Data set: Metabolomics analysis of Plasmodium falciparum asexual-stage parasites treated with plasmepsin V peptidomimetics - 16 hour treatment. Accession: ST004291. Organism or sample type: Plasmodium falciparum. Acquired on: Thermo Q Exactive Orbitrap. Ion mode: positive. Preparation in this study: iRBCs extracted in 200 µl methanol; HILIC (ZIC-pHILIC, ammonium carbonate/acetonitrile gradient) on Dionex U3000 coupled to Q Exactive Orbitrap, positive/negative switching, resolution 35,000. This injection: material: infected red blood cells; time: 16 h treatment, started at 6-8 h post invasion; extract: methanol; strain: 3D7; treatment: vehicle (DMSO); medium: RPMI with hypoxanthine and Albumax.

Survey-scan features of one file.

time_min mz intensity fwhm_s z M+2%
4.72 267.171 6.8e4 8 - -
4.72 707.539 6.6e4 4 - -
4.72 348.772 6.5e4 9 - -
4.72 788.532 6.0e4 9 - -
4.72 227.217 5.0e4 10 - -
4.73 247.166 3.7e5 13 - -
4.73 744.542 2.7e5 23 1 -
4.73 643.837 1.3e5 8 - -
4.73 527.886 1.0e5 116 - -
4.73 319.904 9.1e4 5 - -
4.73 235.080 8.5e4 17 - -
4.73 212.033 8.1e4 37 - -
4.75 424.863 3.5e5 163 - -
4.75 166.050 2.7e5 50 - -
4.75 638.570 1.4e5 44 - -
4.75 779.575 1.1e5 31 - -
4.75 636.793 1.1e5 7 - -
4.75 310.310 1.0e5 10 - -
4.75 990.754 7.2e4 8 - -
4.75 297.921 6.7e4 81 - -
4.75 158.154 6.7e4 7 - -
4.75 124.087 6.3e4 7 - -
4.75 156.102 6.2e4 7 - -
4.77 570.846 3.2e5 170 - -
4.77 385.346 1.2e5 28 - -
4.77 1094.747 7.1e4 8 - -
4.77 775.540 6.0e4 11 - -
4.77 660.555 5.2e4 7 - -
4.78 171.149 1.2e5 174 - -
4.78 360.756 8.8e4 12 - -
4.78 794.564 8.5e4 13 - -
4.78 87.735 7.3e4 8 - -
4.78 834.522 7.2e4 10 - -
4.78 802.685 6.9e4 8 - -
4.78 128.970 6.7e4 16 - -
4.78 423.323 5.9e4 7 - -
4.78 188.032 5.9e4 13 - -
4.78 765.520 5.7e4 10 - -
4.78 336.326 5.3e4 9 - -
4.78 581.837 5.1e4 8 - -
4.80 274.934 3.8e5 153 - -
4.80 212.149 2.3e5 24 - -
4.80 208.938 1.3e5 120 - -
4.80 128.934 6.6e4 11 - -
4.80 695.848 6.6e4 7 - -
4.80 646.612 5.5e4 30 - -
4.81 393.863 8.8e4 8 - -
4.81 128.963 7.7e4 24 - -
4.81 177.091 6.9e4 16 - -
4.81 801.816 6.7e4 8 - -
4.81 284.221 6.4e4 8 - -
4.81 193.122 6.0e4 5 - -
4.81 771.565 5.0e4 14 - -
4.83 486.865 3.7e5 169 - -
4.83 413.858 1.4e5 51 - -
4.83 636.554 7.8e4 14 1 -
4.83 298.921 4.8e4 4 - -
4.83 132.102 4.7e4 14 - -
4.84 592.832 1.2e5 12 - -
4.84 322.271 8.1e4 8 - -
4.84 256.058 8.1e4 7 - -
4.84 796.586 7.1e4 7 - -
4.84 528.888 5.9e4 15 - -
4.84 814.556 5.6e4 26 - -
4.84 760.778 3.6e4 5 - -
4.86 177.127 1.5e5 21 - -
4.86 370.354 9.6e4 11 - -
4.86 269.099 6.6e4 7 - -
4.86 639.573 6.1e4 32 - -
4.86 506.874 5.4e4 11 - -
4.86 160.097 5.2e4 5 - -
4.86 791.549 4.8e4 28 - -
4.86 241.154 4.7e4 7 - -
4.86 838.686 4.6e4 11 - -
4.86 204.086 4.4e4 17 - -
4.86 634.538 4.2e4 25 - -
4.86 224.091 3.9e4 9 - -
4.88 194.117 2.1e5 106 - -
4.88 769.809 1.1e5 14 - -
4.88 157.084 7.4e4 23 - -
4.88 466.843 7.3e4 5 - -
4.88 559.856 7.2e4 6 - -
4.88 135.101 6.3e4 24 - -
4.88 539.846 5.9e4 17 - -
4.88 192.068 5.5e4 5 - -
4.88 381.878 5.4e4 10 - -
4.88 610.541 5.2e4 13 - -
4.88 662.568 4.7e4 13 - -
4.88 200.200 4.0e4 8 - -
4.89 552.809 2.2e5 166 - -
4.89 792.550 7.1e4 24 - -
4.89 813.547 6.8e4 27 - -
4.89 823.558 5.9e4 5 - -
4.89 146.081 5.2e4 14 - -
4.91 275.913 6.4e4 80 - -
4.91 948.775 4.6e4 6 - -
4.91 274.898 3.8e4 109 - -
4.92 128.943 6.3e4 10 - -
4.94 738.810 1.8e5 165 - -
4.94 862.810 1.5e5 168 - -
4.94 268.190 1.3e5 172 - -
4.94 398.884 1.1e5 143 - -
4.94 801.812 7.2e4 8 - -
4.94 269.128 5.1e4 17 - -
4.94 156.076 4.0e4 11 - -
4.95 968.774 2.1e5 169 - -
4.95 186.124 1.1e5 46 - -
4.95 87.400 1.0e5 8 - -
4.95 614.809 8.9e4 163 - -
4.95 827.697 8.4e4 77 - -
4.95 224.128 7.6e4 40 - -
4.95 698.791 7.3e4 18 - -
4.95 152.128 7.2e4 26 - -
4.95 495.883 6.5e4 22 - -
4.95 1021.757 6.1e4 6 - -
4.95 155.081 5.0e4 5 - -
4.95 276.914 4.6e4 9 - -
4.95 186.076 4.5e4 22 - -
4.95 475.873 4.2e4 11 - -
4.97 592.800 8.3e4 8 - -
4.97 87.735 5.6e4 7 - -
4.97 664.348 4.6e4 9 - -
4.97 622.357 4.2e4 10 - -
4.99 404.388 2.4e5 6 - -
4.99 1030.775 1.4e5 174 - -
4.99 251.163 1.0e5 8 - -
4.99 166.975 7.8e4 5 - -
4.99 957.782 7.0e4 13 - -
4.99 633.849 7.0e4 35 - -
4.99 435.854 6.1e4 9 - -
4.99 236.072 5.5e4 8 - -
4.99 840.701 4.7e4 38 - -
4.99 145.097 4.5e4 23 - -
5.00 508.846 1.8e5 153 - -
5.00 465.886 5.6e4 21 - -
5.00 796.623 5.0e4 8 - -
5.00 781.601 4.6e4 25 - -
5.02 486.837 1.8e5 159 - -
5.02 782.771 4.4e4 11 - -
5.03 694.846 4.3e5 174 - -
5.03 559.855 7.6e4 8 - -
5.03 381.903 5.5e4 8 - -
5.05 779.832 6.0e4 6 - -
5.05 641.589 5.5e4 15 - -
5.05 497.340 4.7e4 6 - -
5.05 403.885 4.2e4 26 - -
5.06 654.828 2.4e5 176 - -
5.06 843.726 8.0e4 73 - -
5.06 828.700 5.2e4 17 - -
5.08 788.670 1.8e5 78 1 -
5.08 676.809 1.4e5 173 - -
5.08 288.289 5.7e4 16 - -
5.08 611.867 5.3e4 12 - -
5.08 487.868 3.9e4 18 - -
5.10 118.086 2.1e5 71 - -
5.10 163.123 2.0e5 14 - -
5.10 813.619 1.2e5 6 - -
5.10 246.169 7.6e4 9 - -
5.10 128.943 7.5e4 47 - -
5.10 128.070 4.9e4 27 - -
5.10 244.118 4.0e4 13 - -
5.10 146.096 3.8e4 9 - -
5.11 130.966 5.3e4 13 - -
5.11 151.032 5.3e4 13 - -
5.11 104.070 5.2e4 14 - -
5.11 122.081 4.8e4 12 - -
5.11 447.848 4.7e4 9 - -
5.11 864.783 4.4e4 12 - -
5.11 643.527 3.8e4 25 - -
5.13 592.799 7.4e4 18 - -
5.13 124.087 3.9e4 8 - -
5.14 778.828 3.4e5 172 - -
5.14 442.900 2.8e5 152 - -
5.14 579.864 1.1e5 154 - -
5.14 640.585 1.1e5 56 - -
5.14 148.039 6.7e4 14 - -
5.14 128.966 5.2e4 19 - -
5.14 90.633 5.1e4 56 - -
5.16 171.112 4.0e5 69 - -
5.16 173.078 2.5e5 41 - -
5.16 168.123 2.3e5 86 - -
5.16 621.855 1.2e5 157 - -
5.16 530.828 1.2e5 159 - -
5.16 268.103 1.1e5 48 - -
5.16 161.096 1.0e5 121 - -
5.16 146.060 8.3e4 67 - -
5.16 725.551 6.8e4 33 - -
5.16 833.649 6.2e4 13 - -
5.16 86.952 4.2e4 12 - -
5.18 130.957 9.1e4 97 - -
5.18 236.180 8.8e4 16 - -
5.18 649.631 5.1e4 9 - -
5.18 612.835 5.1e4 5 - -
5.18 355.063 3.9e4 23 - -
5.19 236.922 5.5e4 24 - -
5.21 358.892 2.6e5 149 - -
5.21 173.071 1.3e5 66 - -
5.21 979.764 5.9e4 16 - -
5.21 517.864 5.0e4 6 - -
5.21 232.081 4.0e4 7 - -
